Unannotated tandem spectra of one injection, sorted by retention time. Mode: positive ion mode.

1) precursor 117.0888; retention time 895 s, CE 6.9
strong (>30%): 116.057

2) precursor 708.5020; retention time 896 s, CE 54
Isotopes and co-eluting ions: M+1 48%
strong (>30%): 124.998 184.070 383.132 439.195 495.257
medium (5-30%): 139.113 185.072 185.090 327.072 439.156

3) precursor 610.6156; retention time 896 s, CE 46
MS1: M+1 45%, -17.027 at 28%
strong (>30%): 174.088 195.061 282.275 310.305
medium (5-30%): 175.089 192.101 309.321 311.307
weak (<5%): 106.062 327.331

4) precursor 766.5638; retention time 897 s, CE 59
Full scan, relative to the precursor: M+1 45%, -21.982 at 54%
strong (>30%): 184.070
medium (5-30%): 102.126 104.106 124.998 186.073
weak (<5%): 126.001 185.073

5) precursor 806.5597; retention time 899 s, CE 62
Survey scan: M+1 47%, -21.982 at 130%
strong (>30%): 184.070
medium (5-30%): 109.100 124.999 146.976
weak (<5%): 472.248

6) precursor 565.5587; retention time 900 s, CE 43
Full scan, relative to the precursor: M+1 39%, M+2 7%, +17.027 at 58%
strong (>30%): 282.275 310.305
medium (5-30%): 281.289 283.277
weak (<5%): 309.325

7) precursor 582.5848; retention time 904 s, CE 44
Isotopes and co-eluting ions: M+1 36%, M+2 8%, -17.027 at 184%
strong (>30%): 282.274
medium (5-30%): 281.290
weak (<5%): 283.280

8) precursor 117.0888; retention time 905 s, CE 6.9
strong (>30%): 115.054

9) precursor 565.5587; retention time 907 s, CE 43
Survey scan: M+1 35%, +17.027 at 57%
strong (>30%): 282.273 310.305
medium (5-30%): 281.290 309.322
weak (<5%): 283.278 311.310

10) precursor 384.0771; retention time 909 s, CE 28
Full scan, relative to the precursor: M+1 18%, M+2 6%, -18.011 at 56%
strong (>30%): 138.052
medium (5-30%): 136.037 152.067 153.076 200.033
weak (<5%): 107.071

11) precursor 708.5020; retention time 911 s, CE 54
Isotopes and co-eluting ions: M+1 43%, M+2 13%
strong (>30%): 184.070 439.196 495.258
medium (5-30%): 104.105 114.085 124.997 185.074 216.126 327.071 383.135

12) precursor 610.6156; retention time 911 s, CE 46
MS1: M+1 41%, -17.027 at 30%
strong (>30%): 174.089 195.063 282.274 310.306
medium (5-30%): 159.068 196.065 236.123 281.289 283.274 309.320

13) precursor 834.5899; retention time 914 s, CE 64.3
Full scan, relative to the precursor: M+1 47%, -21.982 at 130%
strong (>30%): 184.070
medium (5-30%): 119.082 124.998 146.979
weak (<5%): 111.118

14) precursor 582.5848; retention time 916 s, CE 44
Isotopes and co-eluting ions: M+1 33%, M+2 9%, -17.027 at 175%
strong (>30%): 282.274
medium (5-30%): 281.289
weak (<5%): 299.302

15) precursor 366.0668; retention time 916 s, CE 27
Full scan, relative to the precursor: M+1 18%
strong (>30%): 122.058 152.068 366.066
medium (5-30%): 137.042 138.051 184.040 293.068 318.060 322.039 334.094

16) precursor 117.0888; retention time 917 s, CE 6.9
strong (>30%): 117.089

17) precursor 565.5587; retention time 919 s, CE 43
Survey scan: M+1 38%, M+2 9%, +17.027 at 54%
strong (>30%): 282.274 310.306
medium (5-30%): 281.290 309.320
weak (<5%): 311.309

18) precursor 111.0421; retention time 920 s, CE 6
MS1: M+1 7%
strong (>30%): 111.041
weak (<5%): 110.058

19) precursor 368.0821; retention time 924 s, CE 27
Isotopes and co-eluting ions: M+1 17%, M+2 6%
strong (>30%): 122.058 152.068 184.040
medium (5-30%): 113.057 123.062 138.051 153.071 154.029 185.047 320.077

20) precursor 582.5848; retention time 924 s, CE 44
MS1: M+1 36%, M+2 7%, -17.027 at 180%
strong (>30%): 282.275
medium (5-30%): 281.290

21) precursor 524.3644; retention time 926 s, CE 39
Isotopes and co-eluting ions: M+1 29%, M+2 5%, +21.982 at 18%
strong (>30%): 104.105 184.070
medium (5-30%): 124.998 166.059

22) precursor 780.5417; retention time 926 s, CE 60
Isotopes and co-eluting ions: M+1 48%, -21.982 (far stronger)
strong (>30%): 109.097 124.999 146.978 184.070 185.074 583.534
medium (5-30%): 104.104 105.067 151.106 166.059

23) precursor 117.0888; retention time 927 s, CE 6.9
strong (>30%): 100.109

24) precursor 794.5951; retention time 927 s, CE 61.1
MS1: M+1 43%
strong (>30%): 124.997 184.070
medium (5-30%): 185.073

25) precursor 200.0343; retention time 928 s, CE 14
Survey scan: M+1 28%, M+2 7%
strong (>30%): 200.034
medium (5-30%): 107.047 115.979 138.052 139.006 152.069 156.009 158.150 167.000 182.027

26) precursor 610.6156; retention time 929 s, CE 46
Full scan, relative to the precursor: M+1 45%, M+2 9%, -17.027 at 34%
strong (>30%): 174.088 195.062 282.274 310.306
medium (5-30%): 159.063 175.092 196.064 281.290 308.291 309.320

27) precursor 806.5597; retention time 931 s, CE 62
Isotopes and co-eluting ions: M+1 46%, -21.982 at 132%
strong (>30%): 184.070
medium (5-30%): 106.112 108.087 124.996 146.979 166.060 408.774
weak (<5%): 478.246

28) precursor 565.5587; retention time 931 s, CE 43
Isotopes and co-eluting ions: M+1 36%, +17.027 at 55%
strong (>30%): 282.275 310.305
medium (5-30%): 281.291

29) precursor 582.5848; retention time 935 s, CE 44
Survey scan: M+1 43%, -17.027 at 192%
strong (>30%): 282.275
medium (5-30%): 281.290

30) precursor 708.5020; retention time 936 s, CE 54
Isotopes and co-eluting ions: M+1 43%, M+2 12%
strong (>30%): 184.070 439.197 495.257
medium (5-30%): 104.105 124.997 185.073 186.081 275.958 278.242 383.134

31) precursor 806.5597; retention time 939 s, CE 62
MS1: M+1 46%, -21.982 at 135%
strong (>30%): 184.071
medium (5-30%): 115.050 124.998 146.977
weak (<5%): 164.926

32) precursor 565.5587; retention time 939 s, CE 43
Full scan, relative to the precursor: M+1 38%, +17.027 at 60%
strong (>30%): 282.274 310.305
medium (5-30%): 104.103 281.290 283.278 309.320 311.307
weak (<5%): 105.068

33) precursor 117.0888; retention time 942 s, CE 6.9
strong (>30%): 117.067 117.089

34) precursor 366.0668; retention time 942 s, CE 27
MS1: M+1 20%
strong (>30%): 122.058 152.068 366.066
medium (5-30%): 184.039 197.048 284.289 293.070 299.064 318.065 333.088

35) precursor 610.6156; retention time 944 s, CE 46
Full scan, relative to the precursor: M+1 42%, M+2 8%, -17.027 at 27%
strong (>30%): 174.087 195.061 282.274 310.306
medium (5-30%): 175.091 196.066 281.289 283.276 309.321
weak (<5%): 311.307

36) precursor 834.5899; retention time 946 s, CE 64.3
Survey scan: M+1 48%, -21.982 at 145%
strong (>30%): 184.070
medium (5-30%): 105.067 124.999 129.068 132.083 146.978 163.013 192.085 213.009 517.173

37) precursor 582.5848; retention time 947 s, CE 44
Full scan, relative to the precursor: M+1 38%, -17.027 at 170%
strong (>30%): 282.274
medium (5-30%): 281.289 299.301

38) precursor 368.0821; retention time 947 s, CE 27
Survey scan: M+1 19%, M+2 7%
strong (>30%): 122.058 152.067 184.039
medium (5-30%): 123.061 137.045 138.055 153.069 162.097 185.051 335.101

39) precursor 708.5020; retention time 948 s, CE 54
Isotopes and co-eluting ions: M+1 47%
strong (>30%): 184.070 185.072 439.197 495.258
medium (5-30%): 124.997 174.089 186.072 254.818 327.077 383.134

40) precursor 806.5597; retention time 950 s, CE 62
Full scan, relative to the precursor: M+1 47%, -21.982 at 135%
strong (>30%): 184.070
medium (5-30%): 107.082 109.103 124.996 146.977 367.275
weak (<5%): 104.103

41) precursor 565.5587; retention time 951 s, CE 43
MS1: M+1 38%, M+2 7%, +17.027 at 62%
strong (>30%): 282.274 310.305
medium (5-30%): 281.289 283.279 309.321 311.311

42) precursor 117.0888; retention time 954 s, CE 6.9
strong (>30%): 117.068

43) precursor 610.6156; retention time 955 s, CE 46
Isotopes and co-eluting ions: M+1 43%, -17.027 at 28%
strong (>30%): 174.088 195.061 282.273 310.304
medium (5-30%): 175.089 281.291 309.321 311.307 365.175
weak (<5%): 132.076

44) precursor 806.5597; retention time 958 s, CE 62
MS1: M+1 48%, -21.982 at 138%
strong (>30%): 124.997 184.070
medium (5-30%): 104.103 107.080 146.978 163.107 166.055

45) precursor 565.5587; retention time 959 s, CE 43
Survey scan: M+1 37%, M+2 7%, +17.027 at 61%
strong (>30%): 282.274 310.306
medium (5-30%): 281.289 283.279 309.319 311.308

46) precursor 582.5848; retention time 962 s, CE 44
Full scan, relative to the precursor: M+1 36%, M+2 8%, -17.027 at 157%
strong (>30%): 282.274
medium (5-30%): 281.290 283.279

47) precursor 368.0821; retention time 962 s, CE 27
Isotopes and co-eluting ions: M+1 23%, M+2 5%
strong (>30%): 122.057 152.067 184.039
medium (5-30%): 123.060 128.058 137.042 138.053 153.072 185.047 366.069

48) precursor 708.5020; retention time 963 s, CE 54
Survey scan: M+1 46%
strong (>30%): 184.070 327.073 439.194 495.258
medium (5-30%): 104.105 124.998 185.075 186.075 383.133 551.321

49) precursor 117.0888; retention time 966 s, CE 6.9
strong (>30%): 116.106 117.054 117.087

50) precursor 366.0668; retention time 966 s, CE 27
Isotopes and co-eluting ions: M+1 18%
strong (>30%): 122.058 152.068 366.066
medium (5-30%): 124.062 293.067 318.062 321.023 335.049 336.023 336.046

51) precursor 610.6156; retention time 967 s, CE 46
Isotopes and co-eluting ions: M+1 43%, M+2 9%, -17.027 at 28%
strong (>30%): 174.088 195.061 282.274 310.305
medium (5-30%): 175.088 186.087 192.099 224.125 281.289
weak (<5%): 448.187

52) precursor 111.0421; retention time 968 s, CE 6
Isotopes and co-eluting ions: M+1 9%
strong (>30%): 111.042
weak (<5%): 109.093

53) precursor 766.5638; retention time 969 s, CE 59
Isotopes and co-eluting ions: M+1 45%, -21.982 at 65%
strong (>30%): 184.069
medium (5-30%): 124.997 163.009 185.075
weak (<5%): 166.060

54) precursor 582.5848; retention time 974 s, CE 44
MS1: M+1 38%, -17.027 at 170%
strong (>30%): 282.274
medium (5-30%): 281.291

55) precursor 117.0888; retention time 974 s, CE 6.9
strong (>30%): 100.109

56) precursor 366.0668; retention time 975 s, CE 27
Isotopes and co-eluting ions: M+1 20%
strong (>30%): 122.057 152.066 366.065
medium (5-30%): 124.077 137.046 184.039 216.010 307.082 318.065 336.020

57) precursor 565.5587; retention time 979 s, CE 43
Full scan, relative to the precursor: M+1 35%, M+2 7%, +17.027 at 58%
strong (>30%): 282.274 310.305
medium (5-30%): 281.290 283.277 309.321 311.305
weak (<5%): 317.086

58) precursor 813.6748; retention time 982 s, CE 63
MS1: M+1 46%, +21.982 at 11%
strong (>30%): 184.070
medium (5-30%): 124.997 185.073

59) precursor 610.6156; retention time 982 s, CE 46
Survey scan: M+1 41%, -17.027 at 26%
strong (>30%): 174.088 195.061 282.274 310.305
medium (5-30%): 175.092 236.122 281.292 311.308 397.202 398.208

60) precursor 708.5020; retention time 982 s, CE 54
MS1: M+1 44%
strong (>30%): 184.070 383.136 439.194 495.257
medium (5-30%): 117.087 124.997 143.068 185.074 186.073 327.073

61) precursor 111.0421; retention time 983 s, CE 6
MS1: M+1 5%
strong (>30%): 111.041
medium (5-30%): 111.077
weak (<5%): 110.055

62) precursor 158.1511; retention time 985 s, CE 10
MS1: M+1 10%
strong (>30%): 158.151
medium (5-30%): 102.089 141.067
weak (<5%): 108.972 115.952 119.082 126.112 128.058 132.053 156.080

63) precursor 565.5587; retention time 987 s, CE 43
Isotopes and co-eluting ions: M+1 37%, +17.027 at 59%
strong (>30%): 282.273 310.306
medium (5-30%): 281.289 283.283 309.319
weak (<5%): 311.307

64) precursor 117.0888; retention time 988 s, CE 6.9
strong (>30%): 103.053

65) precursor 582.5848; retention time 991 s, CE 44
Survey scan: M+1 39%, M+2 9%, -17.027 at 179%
strong (>30%): 282.274
medium (5-30%): 104.104 281.289

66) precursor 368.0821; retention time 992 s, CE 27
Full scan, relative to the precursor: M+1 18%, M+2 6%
strong (>30%): 122.058 152.067 184.039
medium (5-30%): 115.051 119.082 135.113 137.043 138.051 169.013 185.047

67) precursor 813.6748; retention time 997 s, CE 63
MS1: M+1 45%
strong (>30%): 184.070
medium (5-30%): 124.997 185.074

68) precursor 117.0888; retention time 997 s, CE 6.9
strong (>30%): 115.054

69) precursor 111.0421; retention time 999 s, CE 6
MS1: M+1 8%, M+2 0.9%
strong (>30%): 111.042
weak (<5%): 110.059 111.077

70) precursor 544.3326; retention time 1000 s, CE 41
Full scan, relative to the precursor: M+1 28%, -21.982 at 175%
strong (>30%): 104.105 184.070
medium (5-30%): 124.997 146.979 166.060

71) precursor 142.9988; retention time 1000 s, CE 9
strong (>30%): 111.040 128.058 141.066
medium (5-30%): 110.055 115.061

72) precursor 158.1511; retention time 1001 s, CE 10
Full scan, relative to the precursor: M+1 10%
strong (>30%): 158.151
medium (5-30%): 102.090
weak (<5%): 100.077 103.093 125.022 125.982 127.055 128.060 131.087 140.959

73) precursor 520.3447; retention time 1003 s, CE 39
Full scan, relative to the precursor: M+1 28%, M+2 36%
strong (>30%): 104.105 184.070
medium (5-30%): 124.998 146.978 166.059 185.071 251.041 307.105 459.236
weak (<5%): 181.022

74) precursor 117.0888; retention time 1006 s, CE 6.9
strong (>30%): 116.012 117.054

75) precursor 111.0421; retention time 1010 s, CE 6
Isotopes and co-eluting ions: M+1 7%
strong (>30%): 111.042
medium (5-30%): 110.057 111.079

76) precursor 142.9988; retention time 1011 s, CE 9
strong (>30%): 102.950 117.065 126.969

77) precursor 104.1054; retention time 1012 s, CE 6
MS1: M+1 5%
strong (>30%): 104.105

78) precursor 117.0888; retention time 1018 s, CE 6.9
strong (>30%): 116.069 116.139 117.068

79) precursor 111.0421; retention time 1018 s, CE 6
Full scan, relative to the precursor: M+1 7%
strong (>30%): 111.042
weak (<5%): 110.034 110.059 111.077

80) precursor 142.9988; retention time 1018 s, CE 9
strong (>30%): 111.040 114.986 142.997

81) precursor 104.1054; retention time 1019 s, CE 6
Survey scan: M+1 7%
strong (>30%): 104.106

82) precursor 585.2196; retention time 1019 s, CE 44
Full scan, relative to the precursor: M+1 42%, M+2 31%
strong (>30%): 104.104 214.892 272.957 273.964
medium (5-30%): 101.081 166.059 184.071 213.889 291.996 315.979

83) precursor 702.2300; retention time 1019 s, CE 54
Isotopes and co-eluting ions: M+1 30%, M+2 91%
strong (>30%): 104.105 184.069
medium (5-30%): 124.997 166.061 272.958 273.964 308.933 313.270
weak (<5%): 287.921 478.376

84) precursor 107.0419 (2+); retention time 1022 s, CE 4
strong (>30%): 109.074 109.097 110.058 111.040

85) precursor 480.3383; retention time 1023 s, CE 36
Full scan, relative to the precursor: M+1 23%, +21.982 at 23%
strong (>30%): 104.105 124.998 163.011 166.060 181.021 184.070
medium (5-30%): 113.057 135.115 419.247 478.321

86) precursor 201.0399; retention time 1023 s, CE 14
strong (>30%): 114.982 115.980 138.052 142.999 143.995
medium (5-30%): 100.933 102.090 110.059 127.021 168.004

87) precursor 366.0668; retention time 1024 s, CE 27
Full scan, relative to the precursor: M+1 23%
strong (>30%): 122.058 152.067 366.065
medium (5-30%): 184.038 185.050 190.817 216.011 293.066 318.060 320.018

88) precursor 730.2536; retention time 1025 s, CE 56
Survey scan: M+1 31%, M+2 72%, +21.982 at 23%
strong (>30%): 104.105 184.070
medium (5-30%): 109.100 166.059 273.960 475.221
weak (<5%): 162.941 295.828 308.933 310.931

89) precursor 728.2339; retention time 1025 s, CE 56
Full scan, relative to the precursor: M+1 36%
strong (>30%): 104.105 184.071
medium (5-30%): 124.995 146.981 166.060 192.002 272.961 273.969 321.206 352.083

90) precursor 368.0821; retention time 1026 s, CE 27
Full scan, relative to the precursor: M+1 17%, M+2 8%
strong (>30%): 122.058 152.068 184.039
medium (5-30%): 123.063 137.078 138.051 240.082 320.078 335.107 366.067

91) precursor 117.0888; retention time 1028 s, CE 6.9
strong (>30%): 116.069

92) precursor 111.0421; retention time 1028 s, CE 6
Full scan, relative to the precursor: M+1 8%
strong (>30%): 111.042
medium (5-30%): 111.077
weak (<5%): 111.018 111.104

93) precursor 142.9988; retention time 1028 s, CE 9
strong (>30%): 100.108 114.942

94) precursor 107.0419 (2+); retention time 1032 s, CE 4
strong (>30%): 109.074

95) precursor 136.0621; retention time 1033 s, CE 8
strong (>30%): 136.059
medium (5-30%): 100.031 107.049 109.049 118.991 119.003 119.028 122.084
weak (<5%): 120.030 120.076

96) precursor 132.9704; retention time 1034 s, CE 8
strong (>30%): 106.986 107.047 114.960 132.967

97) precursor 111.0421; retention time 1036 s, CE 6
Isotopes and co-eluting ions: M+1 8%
strong (>30%): 111.041
medium (5-30%): 111.077
weak (<5%): 110.059

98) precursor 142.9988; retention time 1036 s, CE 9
strong (>30%): 101.056 142.999
medium (5-30%): 102.009 103.956 130.051

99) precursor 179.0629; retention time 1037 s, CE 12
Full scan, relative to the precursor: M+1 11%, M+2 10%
strong (>30%): 121.021
medium (5-30%): 103.010 104.007 122.017 123.018 162.047 179.063
weak (<5%): 102.010 122.025

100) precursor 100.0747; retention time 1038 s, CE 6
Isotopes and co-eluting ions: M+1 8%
strong (>30%): 100.081

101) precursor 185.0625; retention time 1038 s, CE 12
strong (>30%): 127.022
medium (5-30%): 101.034 107.042 114.980 128.020 142.999 145.005
weak (<5%): 102.953 126.087 143.993

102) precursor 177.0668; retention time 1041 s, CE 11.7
strong (>30%): 101.016 119.026 121.022
weak (<5%): 102.011 120.030

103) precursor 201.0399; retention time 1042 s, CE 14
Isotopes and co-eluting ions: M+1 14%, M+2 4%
strong (>30%): 101.017 114.982 143.000 161.035
medium (5-30%): 102.009 115.976 141.968 144.020 158.970 159.094

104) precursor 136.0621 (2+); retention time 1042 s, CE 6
strong (>30%): 101.017 107.542 119.028
medium (5-30%): 107.043 108.041 109.027 116.999 120.076 121.082 137.797

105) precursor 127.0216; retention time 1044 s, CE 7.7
strong (>30%): 100.074 109.004 109.038 110.970 127.022

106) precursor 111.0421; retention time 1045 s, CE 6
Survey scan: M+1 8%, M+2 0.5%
strong (>30%): 111.042
medium (5-30%): 111.078

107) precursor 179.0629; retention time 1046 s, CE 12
strong (>30%): 121.021
medium (5-30%): 103.011 104.007 162.048 179.065
weak (<5%): 122.017

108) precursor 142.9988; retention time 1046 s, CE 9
strong (>30%): 101.016 101.953 102.010 103.953 111.040 126.091

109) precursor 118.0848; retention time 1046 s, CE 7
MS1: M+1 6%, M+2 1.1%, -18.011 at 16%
strong (>30%): 118.084
weak (<5%): 101.015

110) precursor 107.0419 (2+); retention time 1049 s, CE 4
strong (>30%): 109.077 111.044

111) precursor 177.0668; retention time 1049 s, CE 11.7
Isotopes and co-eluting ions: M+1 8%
strong (>30%): 101.016 119.026 121.022
medium (5-30%): 102.016 103.011 120.025

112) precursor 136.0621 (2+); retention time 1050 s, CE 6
strong (>30%): 119.026 136.059
medium (5-30%): 101.014 105.028 105.067 107.048 118.047 118.983 119.055

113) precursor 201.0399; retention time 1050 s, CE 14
strong (>30%): 114.982 142.999
medium (5-30%): 102.995 115.986 140.977 158.970 160.034 160.051 163.031 173.093

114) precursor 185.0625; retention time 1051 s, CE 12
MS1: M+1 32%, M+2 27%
strong (>30%): 127.022 128.021
medium (5-30%): 100.953 107.040 114.981 127.952 129.019 142.998 143.997 157.096

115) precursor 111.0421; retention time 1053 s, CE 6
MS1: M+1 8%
strong (>30%): 111.042
medium (5-30%): 111.078

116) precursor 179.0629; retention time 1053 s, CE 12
strong (>30%): 121.022
medium (5-30%): 104.007 162.047
weak (<5%): 102.010 103.011 122.023

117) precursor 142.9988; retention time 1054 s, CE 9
strong (>30%): 100.956 101.084 103.018 127.020
medium (5-30%): 103.960

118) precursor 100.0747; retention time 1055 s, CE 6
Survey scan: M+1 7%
strong (>30%): 100.037 100.079
medium (5-30%): 100.109 100.268

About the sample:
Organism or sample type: Homo sapiens
Instrument: Agilent 6550 QTOF
Sample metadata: clinical group: unexplained infertility; method: RPLC positive mode; material: follicular fluid; sample source: Follicular fluid; fertility status: UI
Title: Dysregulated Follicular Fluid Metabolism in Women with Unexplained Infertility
